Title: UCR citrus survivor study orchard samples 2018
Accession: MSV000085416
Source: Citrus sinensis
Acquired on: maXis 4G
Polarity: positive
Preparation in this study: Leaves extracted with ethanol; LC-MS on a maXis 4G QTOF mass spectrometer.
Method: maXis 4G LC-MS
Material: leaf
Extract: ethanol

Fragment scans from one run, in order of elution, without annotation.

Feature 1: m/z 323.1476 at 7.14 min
323.1479 <100%>
281.0792 <69%>
282.0854 <22%>
241.0515 <7%>
299.0858 <7%>
253.0854 <6%>
239.0716 <6%>
268.0648 <5%>
296.1177 <5%>
189.0423 <4%>
297.1100 <4%>
280.3173 <4%>
321.1297 <4%>
154.0611 <4%>
177.0694 <4%>
273.0424 <4%>
275.2008 <4%>
321.1657 <4%>
217.0440 <4%>
259.0957 <4%>
133.0998 <3%>
249.7734 <3%>

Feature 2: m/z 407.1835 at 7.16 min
216.0059 <100%>
379.0696 <40%>
186.0528 <17%>
380.0756 <13%>
407.1835 <11%>
234.0157 <10%>
217.0122 <6%>
229.0129 <2%>

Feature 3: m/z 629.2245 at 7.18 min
629.2248 <100%>
569.2020 <80%>
570.2036 <54%>
571.2027 <40%>
441.1897 <31%>
468.1730 <29%>
597.1996 <27%>
541.2024 <24%>
439.1441 <21%>
469.1796 <19%>
542.2125 <18%>
543.2056 <14%>
442.1987 <14%>
426.1593 <13%>
453.1703 <12%>
500.2145 <12%>
481.1505 <11%>
467.1752 <11%>
440.1627 <11%>
498.1697 <10%>
482.1612 <10%>
601.2271 <9%>

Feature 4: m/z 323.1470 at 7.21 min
323.1466 <100%>
281.0796 <50%>
239.0704 <18%>
299.0930 <17%>
271.0942 <15%>
282.0830 <15%>
213.0529 <13%>
297.1101 <10%>
241.0423 <9%>
290.0813 <8%>
305.2721 <7%>
253.1200 <7%>
200.1546 <6%>
255.0654 <6%>
285.1154 <6%>
293.0824 <6%>
228.8981 <6%>
185.0574 <5%>
272.1209 <5%>
225.0885 <5%>
299.0355 <5%>
315.0512 <5%>

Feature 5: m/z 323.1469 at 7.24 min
323.1478 <100%>
281.0800 <27%>
282.0750 <6%>
299.0902 <5%>
241.0489 <5%>
203.0357 <5%>
297.1160 <5%>
237.0433 <4%>
253.0881 <4%>
321.2057 <4%>
256.0044 <4%>
197.0919 <4%>
311.1279 <4%>
317.6913 <4%>
280.0699 <4%>
241.9554 <3%>
225.0606 <3%>
229.0878 <3%>
321.1334 <3%>
123.0423 <3%>
204.9757 <3%>
217.0455 <3%>

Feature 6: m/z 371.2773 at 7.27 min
371.2761 <100%>
286.0714 <5%>
363.1084 <4%>
312.0874 <3%>
369.1306 <3%>
327.1591 <2%>
345.0542 <2%>
343.0851 <2%>
240.0593 <2%>
346.0238 <2%>
359.0550 <2%>
255.0634 <2%>
266.8068 <2%>
342.6593 <2%>
303.0563 <2%>
369.6840 <2%>
141.0231 <2%>
265.2220 <2%>
367.8920 <2%>
105.0322 <2%>
121.0797 <1%>
119.0370 <1%>

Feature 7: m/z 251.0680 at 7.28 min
251.0671 <100%>
195.0648 <16%>
109.1028 <10%>
148.0484 <6%>
166.0856 <6%>
195.0970 <6%>
165.0067 <5%>
183.0001 <5%>
245.9733 <5%>
229.0919 <4%>
114.9922 <4%>
232.1231 <4%>
185.0589 <4%>
167.0703 <4%>
115.9617 <3%>
207.1351 <3%>
220.1889 <3%>
218.0458 <2%>

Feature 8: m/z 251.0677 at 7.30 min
251.0696 <100%>
185.0419 <14%>
151.1422 <11%>
171.0522 <11%>
157.0844 <11%>
137.1321 <11%>
129.0881 <10%>
162.0305 <10%>
204.9258 <10%>
223.1449 <9%>
135.0909 <9%>
213.0788 <9%>
114.9155 <8%>
120.0439 <8%>
181.0869 <8%>
191.1731 <8%>
175.1521 <7%>
188.0448 <6%>
145.0995 <6%>
231.1703 <6%>

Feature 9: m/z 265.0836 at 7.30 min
265.0815 <100%>
263.1586 <34%>
81.0677 <22%>
123.1141 <21%>
223.0814 <20%>
218.0779 <18%>
205.0771 <14%>
121.0976 <13%>
131.0525 <11%>
151.0295 <11%>
159.1180 <11%>
263.2240 <11%>
149.1336 <10%>
232.9390 <10%>
193.9895 <9%>
229.0846 <9%>
207.0650 <9%>
135.1214 <8%>
246.1098 <8%>
123.0776 <8%>
179.0669 <8%>
200.0588 <5%>

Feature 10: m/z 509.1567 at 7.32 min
281.0787 <100%>
251.0673 <61%>
195.0040 <56%>
507.2792 <30%>
282.0823 <25%>
299.0903 <20%>
265.0838 <18%>
283.2281 <14%>
313.2835 <11%>
270.0784 <10%>
252.0703 <10%>
506.2517 <10%>
410.1156 <9%>
196.0031 <8%>
266.0922 <8%>
267.1023 <7%>
507.1766 <7%>
393.2317 <6%>
402.1247 <6%>
259.0995 <6%>
478.0595 <6%>
335.1330 <5%>

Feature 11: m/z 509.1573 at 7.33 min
281.0800 <100%>
507.2700 <48%>
195.0038 <41%>
282.0816 <22%>
251.0683 <20%>
313.2733 <17%>
283.2221 <15%>
299.0905 <14%>
265.0845 <12%>
267.0998 <11%>
269.0775 <5%>
300.0974 <5%>
252.0730 <4%>
284.1406 <4%>
208.0915 <3%>
279.1373 <3%>
372.0696 <3%>
323.1636 <3%>
435.1262 <3%>
185.0382 <3%>
436.0797 <3%>
176.9935 <3%>

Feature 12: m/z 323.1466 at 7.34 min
323.1476 <100%>
281.0773 <30%>
290.0802 <9%>
299.0885 <9%>
211.0766 <8%>
271.0919 <8%>
297.1160 <7%>
255.0626 <7%>
229.0877 <6%>
157.0644 <6%>
321.1669 <6%>
282.0851 <5%>
227.0695 <5%>
239.0717 <5%>
285.1114 <5%>
241.0486 <4%>
119.0877 <4%>
187.0349 <4%>
305.2648 <4%>
219.0667 <3%>
238.0564 <3%>
106.0271 <3%>

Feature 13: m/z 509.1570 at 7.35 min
281.0804 <100%>
507.2694 <57%>
251.0693 <45%>
195.0032 <41%>
265.0825 <25%>
313.2733 <24%>
282.0838 <18%>
299.0924 <17%>
269.0803 <11%>
252.0725 <11%>
506.4403 <7%>
95.0853 <6%>
283.2184 <6%>
270.0820 <5%>
507.2022 <5%>
441.1644 <5%>
464.2346 <4%>
337.2789 <4%>
81.0698 <4%>
266.0735 <4%>
273.0771 <4%>
279.1930 <4%>

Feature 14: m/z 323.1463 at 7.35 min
323.1471 <100%>
281.0786 <37%>
285.1144 <22%>
297.1159 <15%>
299.0904 <14%>
282.0804 <9%>
211.0736 <8%>
227.0725 <7%>
320.3922 <7%>
255.0647 <7%>
265.0923 <7%>
209.0919 <6%>
141.0233 <6%>
217.0509 <5%>
239.0731 <5%>
155.0835 <5%>
241.0532 <5%>
203.0340 <5%>
275.2011 <5%>
181.0976 <5%>
193.0927 <5%>
196.7682 <5%>

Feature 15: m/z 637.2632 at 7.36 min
577.2411 <100%>
635.4315 <51%>
637.2637 <49%>
537.2523 <44%>
578.2445 <29%>
258.0792 <11%>
467.1225 <10%>
411.0989 <10%>
371.1072 <9%>
441.1619 <9%>
221.1139 <9%>
327.1933 <8%>
548.2079 <8%>
165.0545 <7%>
401.1175 <7%>
429.1229 <7%>
398.0966 <7%>
398.2038 <7%>
163.0441 <7%>
371.0744 <7%>
399.1916 <7%>
634.4135 <7%>

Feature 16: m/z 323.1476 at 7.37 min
323.1467 <100%>
281.0799 <46%>
282.0802 <16%>
253.0839 <12%>
239.0724 <9%>
300.0921 <8%>
297.1187 <7%>
271.0948 <7%>
321.1617 <7%>
255.0624 <7%>
285.1137 <5%>
321.2358 <5%>
81.0684 <4%>
107.0908 <4%>
227.0677 <4%>
97.1066 <4%>
299.0855 <4%>
290.0852 <4%>
164.1036 <4%>
136.0761 <4%>
166.0365 <4%>
133.0888 <4%>

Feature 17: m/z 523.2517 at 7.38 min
523.2516 <100%>
184.0708 <39%>
265.0836 <37%>
293.2091 <19%>
281.0827 <18%>
267.0958 <18%>
339.2881 <16%>
266.0845 <15%>
88.0383 <10%>
339.0988 <10%>
251.0701 <8%>
269.2200 <7%>
412.1507 <7%>
259.0891 <7%>
431.0403 <7%>
353.2437 <7%>
333.0655 <7%>
273.0684 <7%>
109.1018 <6%>
352.2838 <6%>
449.2086 <6%>
299.0882 <6%>

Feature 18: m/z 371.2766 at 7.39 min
371.2769 <100%>
107.0857 <8%>
187.0384 <6%>
259.1225 <6%>
129.0504 <6%>
123.0398 <5%>
369.2289 <5%>
109.0875 <4%>
227.9666 <4%>
369.1235 <4%>
99.9844 <4%>
264.0138 <4%>
283.1099 <3%>
323.1051 <3%>
359.1875 <3%>
255.0400 <3%>
309.0668 <3%>
271.8148 <3%>
285.0375 <3%>
303.3124 <3%>
213.0548 <3%>
267.0666 <3%>

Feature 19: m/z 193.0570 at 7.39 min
170.0429 <100%>
161.0337 <72%>
179.0461 <47%>
135.0421 <45%>
143.0246 <40%>
152.0296 <36%>
149.0886 <21%>
154.0760 <19%>
187.0131 <18%>
127.0514 <18%>
149.9414 <17%>
153.0742 <17%>
159.0482 <17%>
157.1029 <16%>
182.0433 <16%>
134.0224 <16%>
112.9898 <15%>
143.8795 <15%>
172.0355 <13%>
98.0923 <13%>
184.0546 <13%>
123.0761 <12%>

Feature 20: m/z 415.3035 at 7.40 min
415.3030 <100%>
389.0863 <9%>
331.0432 <5%>
228.0770 <4%>
274.1177 <4%>
300.1286 <4%>
303.0527 <3%>
401.1281 <3%>
161.1300 <3%>
368.0974 <3%>
203.0355 <3%>
343.0779 <3%>
397.1974 <3%>
83.0859 <3%>
163.0767 <3%>
213.0578 <3%>
294.7954 <3%>
119.0871 <3%>
265.0712 <3%>
199.1083 <3%>
285.2104 <3%>
295.0816 <3%>

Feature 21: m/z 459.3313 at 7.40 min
459.3287 <100%>
335.2598 <71%>
229.0887 <57%>
145.1041 <11%>
183.0411 <11%>
230.0868 <10%>
107.0871 <7%>
336.2597 <7%>
457.2017 <5%>
123.1162 <5%>
243.2070 <5%>
271.0320 <4%>
270.9369 <4%>
123.0821 <4%>
380.0608 <4%>
175.1542 <4%>
457.3399 <4%>
435.0634 <4%>
321.0205 <4%>
401.1765 <4%>
350.0564 <4%>
262.9257 <4%>

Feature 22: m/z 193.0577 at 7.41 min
170.0423 <100%>
179.0477 <80%>
161.0368 <77%>
193.0566 <75%>
143.0175 <59%>
151.0412 <59%>
115.0377 <53%>
128.0631 <52%>
133.0385 <46%>
121.0286 <44%>
175.1090 <44%>
128.9504 <43%>
135.0398 <43%>
135.1155 <38%>
191.0467 <38%>
152.0304 <37%>
160.0524 <35%>
183.0075 <31%>
135.0768 <14%>

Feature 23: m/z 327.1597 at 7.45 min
327.1613 <100%>
239.0703 <29%>
271.0992 <26%>
297.1117 <19%>
255.0660 <15%>
241.0502 <13%>
285.1142 <12%>
243.0649 <7%>
259.0939 <6%>
155.0846 <5%>
185.0579 <5%>
240.0726 <4%>
183.0781 <4%>
241.0864 <4%>
270.0920 <4%>
253.0873 <3%>
281.1175 <3%>
175.0400 <3%>
201.0500 <3%>
211.0764 <3%>
213.0551 <3%>
298.1165 <2%>

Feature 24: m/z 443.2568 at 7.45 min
183.0420 <100%>
155.0092 <75%>
441.1145 <32%>
403.1851 <28%>
327.1571 <28%>
261.2307 <27%>
229.0867 <25%>
163.1513 <19%>
184.0440 <18%>
119.0867 <17%>
324.6801 <17%>
217.0768 <16%>
412.2326 <16%>
426.1002 <16%>
111.0768 <16%>
339.1200 <15%>
411.2043 <15%>
197.0732 <15%>
334.1362 <15%>
121.1054 <14%>
313.1629 <14%>
173.0622 <14%>

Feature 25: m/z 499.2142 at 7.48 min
499.2153 <100%>
497.3563 <18%>
471.1860 <17%>
335.1888 <15%>
317.1794 <15%>
481.3717 <13%>
268.1033 <12%>
259.0940 <10%>
257.0123 <9%>
252.0737 <9%>
497.3221 <8%>
267.0969 <8%>
243.1018 <8%>
229.0842 <7%>
269.2107 <7%>
497.2386 <6%>
394.1214 <5%>
481.2115 <5%>
269.0994 <5%>
425.1826 <5%>
137.0623 <4%>
472.1900 <4%>

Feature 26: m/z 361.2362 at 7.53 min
361.2375 <100%>
349.1429 <7%>
359.4316 <5%>
303.0478 <5%>
359.1150 <5%>
111.0792 <5%>
198.1189 <5%>
152.0847 <5%>
359.1890 <5%>
225.1140 <4%>
177.0480 <4%>
297.0605 <4%>
223.1267 <4%>
229.0843 <4%>
162.0654 <4%>
239.0636 <4%>
283.1667 <4%>
301.0226 <4%>
305.0599 <4%>
267.1965 <4%>
356.0244 <4%>
226.0573 <4%>

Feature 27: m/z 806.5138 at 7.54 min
806.5117 <100%>
778.5109 <8%>
518.3668 <8%>
667.4422 <8%>
665.4315 <7%>
803.4847 <7%>
645.3935 <7%>
570.1360 <6%>
541.6785 <6%>
552.3456 <6%>
643.4576 <6%>
301.1104 <6%>
318.1812 <5%>
119.0649 <5%>
533.5296 <5%>
404.0907 <5%>
419.1864 <5%>
173.1135 <5%>
329.2210 <5%>
332.0236 <5%>
435.9827 <5%>
111.0806 <5%>

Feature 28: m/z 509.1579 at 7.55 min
507.2711 <100%>
281.0787 <74%>
265.0832 <31%>
251.0649 <30%>
195.0015 <21%>
312.2898 <15%>
229.0836 <14%>
299.0901 <14%>
282.0721 <12%>
281.1314 <9%>
267.1092 <8%>
182.9963 <8%>
275.1482 <8%>
461.1681 <7%>
372.1053 <7%>
506.4364 <7%>
229.1177 <7%>
489.2735 <7%>
240.2506 <7%>
313.2630 <7%>
252.0709 <7%>
392.1326 <7%>

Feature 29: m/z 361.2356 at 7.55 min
361.2320 <100%>
266.0736 <21%>
229.0915 <21%>
315.0771 <19%>
90.9749 <13%>
269.0893 <11%>
321.2041 <11%>
256.0641 <11%>
321.1457 <11%>
281.0605 <10%>
135.0778 <10%>
343.7706 <10%>
175.0392 <10%>
257.0644 <10%>
283.2920 <10%>
312.2552 <10%>
101.0604 <9%>
149.1315 <9%>
213.0475 <9%>
232.1085 <9%>
283.0257 <9%>
97.0258 <9%>

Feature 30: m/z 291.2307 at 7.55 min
251.0718 <100%>
291.2318 <86%>
252.0766 <22%>
269.0752 <20%>
250.2688 <12%>
193.0404 <12%>
188.0686 <11%>
231.0971 <10%>
249.1334 <10%>
223.0865 <10%>
249.1035 <9%>
170.9624 <9%>
185.0624 <9%>
131.0506 <9%>
237.0277 <9%>
241.0377 <9%>
268.9583 <9%>
157.0338 <9%>
273.2643 <9%>
275.0513 <9%>
207.1360 <8%>
89.0650 <8%>
